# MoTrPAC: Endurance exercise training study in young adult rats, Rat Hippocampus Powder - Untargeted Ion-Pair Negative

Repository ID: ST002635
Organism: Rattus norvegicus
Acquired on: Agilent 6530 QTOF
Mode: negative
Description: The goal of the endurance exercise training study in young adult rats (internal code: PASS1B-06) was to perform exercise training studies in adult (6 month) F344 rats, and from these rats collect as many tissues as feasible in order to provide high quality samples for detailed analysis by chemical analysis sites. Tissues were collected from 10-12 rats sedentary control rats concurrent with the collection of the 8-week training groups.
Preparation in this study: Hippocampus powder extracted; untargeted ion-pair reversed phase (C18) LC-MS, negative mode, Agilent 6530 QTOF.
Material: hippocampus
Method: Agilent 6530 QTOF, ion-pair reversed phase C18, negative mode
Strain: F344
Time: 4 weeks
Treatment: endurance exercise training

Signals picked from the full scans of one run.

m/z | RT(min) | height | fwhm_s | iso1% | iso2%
1062.010 | 14.47 | 1.9e3 | 17 | - | -
1016.024 | 14.47 | 1.4e3 | 37 | - | -
1014.018 | 14.47 | 1.4e3 | 18 | - | -
727.575 | 14.47 | 1.2e3 | 16 | - | -
484.277 | 14.49 | 3.4e3 | 15 | - | -
503.382 | 14.49 | 3.0e3 | 7 | - | -
494.319 | 14.49 | 2.7e3 | 16 | 37 | 105
801.986 | 14.49 | 2.2e3 | 7 | - | -
486.876 | 14.49 | 2.0e3 | 11 | - | -
1156.032 | 14.49 | 1.6e3 | 33 | - | -
1154.049 | 14.49 | 1.5e3 | 19 | - | -
1142.059 | 14.49 | 1.5e3 | 11 | - | -
994.026 | 14.49 | 1.5e3 | 28 | - | -
1070.042 | 14.49 | 1.4e3 | 6 | - | -
1086.048 | 14.49 | 1.3e3 | 16 | - | -
1105.035 | 14.49 | 1.3e3 | 18 | - | -
1002.030 | 14.49 | 1.2e3 | 19 | - | -
1167.036 | 14.49 | 1.2e3 | 15 | - | -
1054.033 | 14.49 | 1.2e3 | 19 | - | -
988.028 | 14.49 | 1.1e3 | 17 | 75 | -
956.008 | 14.49 | 1.1e3 | 19 | - | -
412.318 | 14.49 | 1.1e3 | 7 | - | -
902.022 | 14.49 | 1.0e3 | 13 | - | -
935.024 | 14.49 | 9.6e2 | 7 | - | -
1081.717 | 14.50 | 3.4e3 | 11 | - | -
741.808 | 14.50 | 3.3e3 | 12 | - | -
656.830 | 14.50 | 2.7e3 | 11 | - | -
571.855 | 14.50 | 2.1e3 | 12 | - | -
468.287 | 14.50 | 1.9e3 | 7 | 41 | -
401.899 | 14.50 | 1.8e3 | 11 | - | -
1156.051 | 14.50 | 1.8e3 | 15 | - | -
1090.047 | 14.50 | 1.7e3 | 20 | - | -
1128.032 | 14.50 | 1.6e3 | 28 | - | -
1145.037 | 14.50 | 1.6e3 | 15 | 97 | -
868.063 | 14.50 | 1.5e3 | 10 | - | -
1179.040 | 14.50 | 1.5e3 | 12 | - | -
1124.034 | 14.50 | 1.4e3 | 17 | - | -
542.311 | 14.50 | 1.3e3 | 16 | - | -
390.312 | 14.50 | 1.2e3 | 23 | - | -
986.033 | 14.50 | 1.2e3 | 14 | - | -
952.026 | 14.50 | 1.1e3 | 19 | - | -
974.030 | 14.50 | 1.0e3 | 20 | - | -
1004.038 | 14.50 | 9.7e2 | 8 | - | -
1162.025 | 14.52 | 1.6e3 | 20 | - | -
1092.017 | 14.52 | 1.5e3 | 19 | - | -
498.295 | 14.52 | 1.5e3 | 7 | - | -
1196.026 | 14.52 | 1.5e3 | 17 | - | -
1056.032 | 14.52 | 1.4e3 | 18 | - | -
205.158 | 14.52 | 1.4e3 | 5 | - | -
1177.035 | 14.52 | 1.2e3 | 18 | - | -
1008.013 | 14.52 | 1.2e3 | 20 | - | -
1143.036 | 14.52 | 1.2e3 | 16 | - | -
469.275 | 14.52 | 1.1e3 | 12 | - | -
998.022 | 14.52 | 1.1e3 | 12 | - | -
1191.043 | 14.52 | 1.1e3 | 10 | - | -
1077.025 | 14.52 | 1.1e3 | 9 | - | -
1059.031 | 14.52 | 1.0e3 | 9 | - | -
996.741 | 14.54 | 3.8e3 | 11 | - | -
911.765 | 14.54 | 3.4e3 | 12 | - | -
826.785 | 14.54 | 3.0e3 | 12 | - | -
1166.696 | 14.54 | 3.0e3 | 11 | - | -
1038.011 | 14.54 | 2.6e3 | 19 | - | -
1178.054 | 14.54 | 2.1e3 | 8 | - | -
1040.037 | 14.54 | 1.8e3 | 23 | - | -
685.277 | 14.54 | 1.7e3 | 7 | - | -
1194.055 | 14.54 | 1.7e3 | 11 | - | -
953.039 | 14.54 | 1.7e3 | 14 | - | -
1028.035 | 14.54 | 1.6e3 | 16 | - | -
1098.037 | 14.54 | 1.6e3 | 15 | - | -
1020.029 | 14.54 | 1.5e3 | 26 | - | -
1100.048 | 14.54 | 1.4e3 | 13 | - | -
1068.029 | 14.54 | 1.3e3 | 5 | - | -
1155.038 | 14.54 | 1.2e3 | 7 | - | -
472.003 | 14.54 | 1.1e3 | 23 | 113 | -
1113.028 | 14.54 | 1.1e3 | 7 | - | -
1135.043 | 14.54 | 1.1e3 | 15 | - | -
1183.024 | 14.54 | 1.0e3 | 20 | - | -
983.979 | 14.55 | 3.8e3 | 20 | - | -
1081.696 | 14.55 | 3.0e3 | 10 | - | -
544.268 | 14.55 | 2.6e3 | 26 | - | -
1164.013 | 14.55 | 1.7e3 | 10 | - | -
886.022 | 14.55 | 1.6e3 | 9 | - | -
1104.030 | 14.55 | 1.6e3 | 14 | - | -
401.890 | 14.55 | 1.5e3 | 12 | - | -
1126.020 | 14.55 | 1.5e3 | 15 | - | -
1122.033 | 14.55 | 1.5e3 | 15 | - | -
1004.014 | 14.55 | 1.4e3 | 13 | - | -
685.265 | 14.55 | 1.4e3 | 9 | - | -
1028.009 | 14.55 | 1.4e3 | 10 | - | -
1187.022 | 14.55 | 1.4e3 | 11 | - | -
1181.020 | 14.55 | 1.4e3 | 14 | - | -
1114.019 | 14.55 | 1.3e3 | 8 | - | -
1073.010 | 14.55 | 1.2e3 | 9 | 91 | -
1119.030 | 14.55 | 1.1e3 | 9 | - | -
1159.025 | 14.55 | 9.5e2 | 13 | - | -
982.026 | 14.57 | 1.8e3 | 26 | - | -
1058.030 | 14.57 | 1.6e3 | 24 | - | -
1070.031 | 14.57 | 1.5e3 | 13 | - | -
1096.035 | 14.57 | 1.5e3 | 15 | - | -
1000.023 | 14.57 | 1.4e3 | 10 | - | -
1024.029 | 14.57 | 1.3e3 | 14 | 50 | -
1116.037 | 14.57 | 1.3e3 | 14 | - | -
231.943 | 14.57 | 1.3e3 | 16 | - | -
551.324 | 14.57 | 1.1e3 | 14 | - | -
996.016 | 14.57 | 1.1e3 | 13 | - | -
1063.034 | 14.57 | 9.8e2 | 14 | - | -
964.025 | 14.57 | 9.3e2 | 7 | - | -
730.604 | 14.59 | 1.7e3 | 10 | - | -
1090.016 | 14.59 | 1.5e3 | 10 | - | -
1112.019 | 14.59 | 1.0e3 | 15 | - | -
551.313 | 14.59 | 1.0e3 | 12 | - | -
571.319 | 14.59 | 9.8e2 | 12 | - | -
1160.948 | 14.60 | 2.6e3 | 13 | - | -
810.599 | 14.60 | 2.2e3 | 23 | - | -
468.284 | 14.60 | 1.7e3 | 12 | - | -
586.328 | 14.60 | 1.7e3 | 21 | - | -
1163.053 | 14.60 | 1.5e3 | 9 | - | -
1046.016 | 14.60 | 1.5e3 | 21 | - | -
1125.014 | 14.60 | 1.2e3 | 12 | - | -
1157.032 | 14.60 | 1.1e3 | 17 | - | -
738.057 | 14.60 | 1.1e3 | 8 | - | -
374.165 | 14.60 | 1.0e3 | 11 | - | -
496.304 | 14.62 | 4.1e3 | 10 | 35 | -
990.992 | 14.62 | 3.5e3 | 10 | 39 | -
985.237 | 14.62 | 3.1e3 | 9 | - | -
1070.213 | 14.62 | 2.5e3 | 9 | - | -
1155.189 | 14.62 | 2.1e3 | 9 | - | -
767.449 | 14.62 | 1.7e3 | 5 | - | -
505.349 | 14.62 | 1.7e3 | 8 | - | -
901.263 | 14.62 | 1.4e3 | 7 | 74 | -
574.310 | 14.62 | 1.3e3 | 16 | - | -
279.164 | 14.62 | 1.3e3 | 6 | - | -
1168.055 | 14.62 | 1.2e3 | 9 | - | -
314.169 | 14.62 | 1.2e3 | 11 | - | -
1034.031 | 14.62 | 1.1e3 | 8 | - | -
948.020 | 14.62 | 9.7e2 | 16 | - | -
1081.028 | 14.62 | 9.5e2 | 10 | - | -
143.989 | 14.64 | 1.3e3 | 11 | - | -
1161.028 | 14.64 | 1.1e3 | 10 | - | -
824.558 | 14.65 | 2.5e3 | 7 | 59 | -
900.055 | 14.65 | 2.4e3 | 6 | - | -
518.271 | 14.65 | 1.8e3 | 6 | - | -
1178.040 | 14.65 | 1.4e3 | 11 | - | -
1046.036 | 14.65 | 1.1e3 | 9 | - | -
1086.025 | 14.65 | 1.1e3 | 9 | - | -
688.224 | 14.65 | 9.9e2 | 7 | - | -
1052.023 | 14.65 | 9.4e2 | 8 | - | -
900.259 | 14.67 | 3.8e3 | 9 | - | -
557.428 | 14.67 | 3.1e3 | 8 | 45 | -
227.202 | 14.67 | 2.7e3 | 7 | - | -
1123.401 | 14.67 | 2.6e3 | 10 | - | -
475.174 | 14.67 | 2.5e3 | 12 | - | -
731.307 | 14.67 | 2.3e3 | 9 | 43 | -
816.284 | 14.67 | 2.1e3 | 9 | - | -
903.433 | 14.67 | 1.7e3 | 4 | - | -
1152.041 | 14.67 | 1.5e3 | 9 | - | -
565.333 | 14.67 | 1.4e3 | 8 | - | -
506.201 | 14.67 | 1.4e3 | 4 | - | -
1148.044 | 14.67 | 1.2e3 | 14 | - | -
495.299 | 14.67 | 1.2e3 | 5 | - | -
475.331 | 14.67 | 1.1e3 | 14 | - | -
323.171 | 14.67 | 1.0e3 | 13 | - | -
1123.022 | 14.67 | 1.0e3 | 8 | - | -
1012.031 | 14.67 | 9.7e2 | 15 | - | -
478.149 | 14.69 | 2.8e3 | 8 | - | -
130.944 | 14.69 | 2.6e3 | 18 | - | -
902.424 | 14.69 | 1.6e3 | 7 | - | -
924.411 | 14.69 | 1.6e3 | 6 | 54 | -
512.314 | 14.69 | 1.4e3 | 6 | - | -
554.455 | 14.69 | 1.3e3 | 7 | - | -
563.124 | 14.69 | 1.1e3 | 5 | - | -
1009.385 | 14.69 | 9.8e2 | 7 | - | -
1050.035 | 14.69 | 9.7e2 | 5 | - | -
1042.021 | 14.69 | 9.3e2 | 10 | - | -
734.409 | 14.70 | 3.0e3 | 6 | 47 | -
880.445 | 14.70 | 2.2e3 | 9 | 61 | -
728.268 | 14.70 | 1.8e3 | 6 | - | -
557.176 | 14.70 | 1.7e3 | 10 | - | -
727.591 | 14.70 | 1.6e3 | 68 | 71 | -
731.622 | 14.70 | 1.6e3 | 14 | - | -
560.152 | 14.70 | 1.6e3 | 10 | - | -
632.282 | 14.70 | 1.4e3 | 23 | - | -
1106.040 | 14.70 | 1.3e3 | 17 | - | -
568.101 | 14.70 | 1.1e3 | 7 | - | -
1146.043 | 14.70 | 1.0e3 | 8 | - | -
1111.036 | 14.70 | 1.0e3 | 11 | - | -
1175.036 | 14.70 | 9.9e2 | 10 | - | -
1114.039 | 14.70 | 9.8e2 | 10 | - | -
1038.422 | 14.72 | 3.5e3 | 9 | 55 | -
481.258 | 14.72 | 3.2e3 | 6 | 35 | -
397.226 | 14.72 | 2.4e3 | 5 | - | -
1124.405 | 14.72 | 1.5e3 | 9 | - | -
725.290 | 14.72 | 1.4e3 | 4 | - | -
566.237 | 14.72 | 1.3e3 | 8 | - | -
1192.035 | 14.72 | 1.3e3 | 11 | - | -
529.292 | 14.72 | 1.3e3 | 6 | - | -
871.245 | 14.72 | 1.3e3 | 8 | - | -
497.315 | 14.72 | 1.2e3 | 6 | - | -
931.464 | 14.74 | 4.2e3 | 9 | 48 | -
822.611 | 14.74 | 2.1e3 | 16 | 57 | -
865.297 | 14.74 | 1.1e3 | 4 | - | -
728.647 | 14.74 | 1.1e3 | 11 | - | -
1188.564 | 14.75 | 4.0e3 | 5 | 50 | -
1044.174 | 14.75 | 3.9e3 | 6 | 45 | -
786.269 | 14.75 | 3.1e3 | 6 | 49 | -
783.294 | 14.75 | 2.8e3 | 7 | 54 | -
914.073 | 14.75 | 2.7e3 | 6 | - | -
507.272 | 14.75 | 2.0e3 | 5 | - | -
882.616 | 14.75 | 1.6e3 | 16 | - | -
495.331 | 14.75 | 1.5e3 | 11 | - | -
868.273 | 14.75 | 1.4e3 | 8 | - | -
672.253 | 14.75 | 1.3e3 | 9 | - | -
552.333 | 14.75 | 1.1e3 | 8 | - | -
528.473 | 14.75 | 1.1e3 | 19 | - | -
760.206 | 14.77 | 4.3e3 | 5 | 42 | -
730.620 | 14.77 | 3.5e3 | 16 | - | -
1129.151 | 14.77 | 3.3e3 | 7 | 35 | -
845.183 | 14.77 | 2.8e3 | 5 | - | -
533.287 | 14.77 | 2.3e3 | 5 | - | -
637.279 | 14.77 | 1.7e3 | 8 | - | -
1100.114 | 14.77 | 1.4e3 | 5 | - | -
727.641 | 14.77 | 1.3e3 | 19 | - | -
732.621 | 14.77 | 1.1e3 | 7 | - | -
1144.027 | 14.77 | 9.8e2 | 6 | - | -
493.337 | 14.79 | 1.8e3 | 21 | - | -
1185.083 | 14.79 | 1.6e3 | 5 | - | -
1034.009 | 14.79 | 1.2e3 | 5 | - | -
931.160 | 14.79 | 9.3e2 | 7 | - | -
557.279 | 14.80 | 2.9e3 | 6 | - | -
835.051 | 14.80 | 2.6e3 | 6 | - | -
571.285 | 14.82 | 1.2e3 | 6 | - | -
1100.020 | 14.82 | 9.4e2 | 7 | - | -
411.135 | 14.84 | 3.3e3 | 9 | - | -
389.280 | 14.84 | 3.1e3 | 11 | - | -
557.383 | 14.84 | 2.6e3 | 6 | - | -
489.154 | 14.84 | 2.6e3 | 8 | - | -
758.278 | 14.84 | 2.1e3 | 7 | 44 | -
822.552 | 14.84 | 2.1e3 | 11 | 56 | -
652.331 | 14.84 | 1.8e3 | 8 | - | -
592.259 | 14.84 | 1.6e3 | 10 | - | -
468.251 | 14.84 | 1.2e3 | 10 | - | -
574.125 | 14.84 | 1.2e3 | 9 | - | -
561.316 | 14.84 | 1.2e3 | 6 | - | -
882.550 | 14.84 | 1.1e3 | 11 | - | -
577.099 | 14.84 | 9.4e2 | 8 | - | -
659.293 | 14.84 | 9.2e2 | 8 | - | -
507.235 | 14.85 | 3.7e3 | 6 | - | -
983.920 | 14.85 | 3.6e3 | 11 | 28 | -
557.342 | 14.85 | 3.2e3 | 5 | 45 | -
591.348 | 14.85 | 3.2e3 | 10 | 32 | -
673.306 | 14.85 | 2.9e3 | 8 | - | -
496.106 | 14.85 | 2.0e3 | 8 | - | -
667.573 | 14.85 | 1.8e3 | 11 | - | -
586.283 | 14.85 | 1.6e3 | 6 | - | -
787.553 | 14.85 | 1.3e3 | 11 | - | -
721.357 | 14.85 | 1.1e3 | 6 | - | -
669.246 | 14.85 | 1.0e3 | 6 | - | -
632.235 | 14.85 | 9.7e2 | 11 | - | -
738.220 | 14.85 | 9.7e2 | 7 | - | -
618.249 | 14.85 | 9.5e2 | 5 | - | -
496.276 | 14.87 | 4.1e3 | 11 | 38 | -
658.369 | 14.87 | 3.9e3 | 5 | 40 | 23
494.261 | 14.87 | 3.4e3 | 11 | 36 | -
552.288 | 14.87 | 3.4e3 | 8 | 34 | -
730.566 | 14.87 | 3.1e3 | 11 | - | -
953.422 | 14.87 | 2.9e3 | 6 | 49 | -
826.408 | 14.87 | 2.3e3 | 10 | 48 | 38
928.018 | 14.87 | 2.2e3 | 7 | - | -
491.286 | 14.87 | 1.5e3 | 7 | - | -
933.360 | 14.87 | 1.5e3 | 8 | - | -
1013.193 | 14.87 | 1.3e3 | 9 | - | -
743.339 | 14.87 | 1.2e3 | 4 | - | -
664.239 | 14.87 | 1.1e3 | 11 | - | -
655.258 | 14.87 | 1.1e3 | 5 | - | -
592.210 | 14.87 | 1.0e3 | 5 | - | -
1039.953 | 14.87 | 9.6e2 | 10 | - | -
1166.607 | 14.87 | 9.4e2 | 11 | - | -
1018.331 | 14.87 | 9.4e2 | 10 | - | -
378.130 | 14.87 | 9.3e2 | 6 | - | -
750.016 | 14.89 | 4.2e3 | 9 | 30 | -
980.947 | 14.89 | 3.4e3 | 11 | - | -
651.326 | 14.89 | 3.0e3 | 8 | - | -
848.386 | 14.89 | 2.1e3 | 9 | 59 | -
533.247 | 14.89 | 1.6e3 | 8 | - | -
412.131 | 14.89 | 1.5e3 | 8 | - | -
1038.394 | 14.89 | 1.4e3 | 6 | 74 | -
844.252 | 14.89 | 1.4e3 | 7 | 38 | -
1081.640 | 14.89 | 1.4e3 | 11 | - | -
727.538 | 14.89 | 1.3e3 | 11 | - | -
581.278 | 14.89 | 1.2e3 | 8 | - | -
475.293 | 14.89 | 1.2e3 | 11 | - | -
143.981 | 14.89 | 1.1e3 | 10 | - | -
1123.362 | 14.89 | 9.7e2 | 9 | - | -
834.987 | 14.90 | 4.1e3 | 8 | 20 | -
578.290 | 14.90 | 4.0e3 | 7 | - | -
919.957 | 14.90 | 3.2e3 | 9 | 30 | -
928.220 | 14.90 | 2.2e3 | 8 | 41 | -
1174.873 | 14.90 | 1.8e3 | 9 | - | -
1098.164 | 14.90 | 1.5e3 | 6 | - | -
674.310 | 14.90 | 1.4e3 | 8 | 63 | -
495.298 | 14.90 | 1.2e3 | 24 | - | -
1037.940 | 14.90 | 1.0e3 | 10 | - | -
872.387 | 14.92 | 4.1e3 | 9 | 53 | 28
1119.034 | 14.92 | 2.1e3 | 7 | 42 | -
1042.328 | 14.92 | 2.0e3 | 9 | - | -
554.260 | 14.92 | 1.7e3 | 11 | - | -
1127.302 | 14.92 | 1.2e3 | 8 | - | -
852.521 | 14.92 | 1.2e3 | 9 | - | -
467.275 | 14.92 | 1.0e3 | 10 | - | -
714.244 | 14.94 | 3.7e3 | 7 | - | -
1049.485 | 14.94 | 3.5e3 | 5 | 42 | -
892.449 | 14.94 | 3.0e3 | 6 | 55 | -
1034.066 | 14.94 | 2.5e3 | 11 | 33 | -
597.260 | 14.94 | 2.5e3 | 7 | 60 | -
957.358 | 14.94 | 2.3e3 | 9 | 57 | -
688.232 | 14.94 | 2.3e3 | 11 | 37 | -
1071.464 | 14.94 | 2.1e3 | 5 | 52 | -
731.569 | 14.94 | 2.1e3 | 11 | - | -
994.277 | 14.94 | 2.1e3 | 5 | 51 | -
977.424 | 14.94 | 1.6e3 | 5 | - | -
668.578 | 14.94 | 1.3e3 | 11 | - | -
773.204 | 14.94 | 1.1e3 | 11 | - | -
386.995 | 14.94 | 1.1e3 | 7 | - | -
546.239 | 14.94 | 9.8e2 | 10 | - | -
1062.391 | 14.94 | 9.3e2 | 5 | - | -
864.124 | 14.95 | 4.1e3 | 11 | 33 | -
552.234 | 14.95 | 3.0e3 | 9 | - | -
949.094 | 14.95 | 2.9e3 | 7 | 48 | -
708.296 | 14.95 | 2.2e3 | 6 | - | -
1091.527 | 14.95 | 1.9e3 | 5 | 61 | -
711.271 | 14.95 | 1.7e3 | 6 | - | -
969.158 | 14.95 | 1.7e3 | 10 | - | -
884.189 | 14.95 | 1.7e3 | 9 | 42 | -
303.210 | 14.95 | 1.6e3 | 6 | - | -
557.252 | 14.95 | 1.6e3 | 5 | - | -
1156.434 | 14.95 | 1.2e3 | 5 | 84 | -
670.184 | 14.97 | 4.2e3 | 10 | - | -
582.240 | 14.97 | 3.5e3 | 11 | - | -
1025.486 | 14.97 | 2.4e3 | 6 | 48 | -
1010.066 | 14.97 | 1.7e3 | 4 | - | -
799.216 | 14.97 | 1.5e3 | 10 | 49 | -
911.694 | 14.97 | 1.5e3 | 11 | - | -
667.208 | 14.97 | 1.4e3 | 6 | - | -
1047.467 | 14.97 | 1.2e3 | 6 | - | -
401.870 | 14.97 | 1.1e3 | 10 | - | -
1054.131 | 14.97 | 1.1e3 | 8 | - | -
528.436 | 14.97 | 9.9e2 | 11 | - | -
772.245 | 14.97 | 9.8e2 | 9 | - | -
1075.245 | 14.97 | 9.4e2 | 4 | - | -
316.898 | 14.97 | 9.3e2 | 11 | - | -
687.273 | 14.99 | 3.5e3 | 4 | - | -
684.299 | 14.99 | 3.4e3 | 7 | 52 | -
1067.531 | 14.99 | 3.0e3 | 6 | 66 | 37
691.248 | 14.99 | 2.6e3 | 10 | - | -
840.127 | 14.99 | 2.6e3 | 4 | - | -
755.156 | 14.99 | 2.5e3 | 4 | - | -
493.303 | 14.99 | 2.1e3 | 11 | - | -
1152.502 | 14.99 | 2.0e3 | 5 | 81 | -
741.190 | 14.99 | 1.7e3 | 3 | - | -
996.668 | 14.99 | 1.4e3 | 11 | - | -
656.783 | 14.99 | 1.3e3 | 11 | - | -
1180.007 | 14.99 | 1.3e3 | 5 | - | -
1129.506 | 14.99 | 1.0e3 | 8 | - | -
578.347 | 15.04 | 3.0e3 | 5 | - | -
656.425 | 15.04 | 2.6e3 | 4 | - | -
1030.209 | 15.04 | 2.4e3 | 4 | 39 | -
720.422 | 15.04 | 2.1e3 | 4 | - | -
575.375 | 15.04 | 2.0e3 | 5 | - | -
849.202 | 15.04 | 1.9e3 | 4 | - | -
349.205 | 15.04 | 1.7e3 | 4 | - | -
502.287 | 15.04 | 1.5e3 | 6 | - | -
657.277 | 15.04 | 1.4e3 | 5 | - | -
882.616 | 15.04 | 1.0e3 | 5 | - | -
475.330 | 15.04 | 9.9e2 | 5 | - | -
883.537 | 15.04 | 9.3e2 | 5 | - | -
581.322 | 15.05 | 3.6e3 | 5 | - | -
730.622 | 15.05 | 3.2e3 | 5 | - | -
679.249 | 15.05 | 3.1e3 | 6 | 29 | -
571.854 | 15.05 | 2.2e3 | 5 | - | -
764.088 | 15.05 | 2.1e3 | 5 | - | -
362.237 | 15.05 | 1.8e3 | 5 | - | -
822.613 | 15.05 | 1.8e3 | 5 | - | -
764.225 | 15.05 | 1.7e3 | 7 | - | -
667.626 | 15.05 | 1.6e3 | 5 | - | -
401.899 | 15.05 | 1.5e3 | 5 | - | -
934.179 | 15.05 | 1.4e3 | 5 | - | -
496.268 | 15.05 | 1.1e3 | 5 | - | -
826.788 | 15.07 | 2.9e3 | 5 | - | -
337.205 | 15.07 | 2.6e3 | 5 | - | -
934.044 | 15.07 | 1.6e3 | 5 | - | -
727.376 | 15.07 | 1.4e3 | 5 | - | -
797.418 | 15.07 | 1.1e3 | 5 | - | -
469.029 | 15.07 | 9.8e2 | 5 | - | -
503.205 | 15.07 | 9.3e2 | 4 | - | -
396.147 | 15.07 | 9.3e2 | 5 | - | -
509.155 | 15.08 | 3.3e3 | 5 | 19 | -
594.133 | 15.08 | 2.6e3 | 5 | - | -
996.742 | 15.08 | 2.6e3 | 5 | - | -
679.111 | 15.08 | 2.5e3 | 5 | 28 | -
1081.719 | 15.08 | 2.1e3 | 5 | - | -
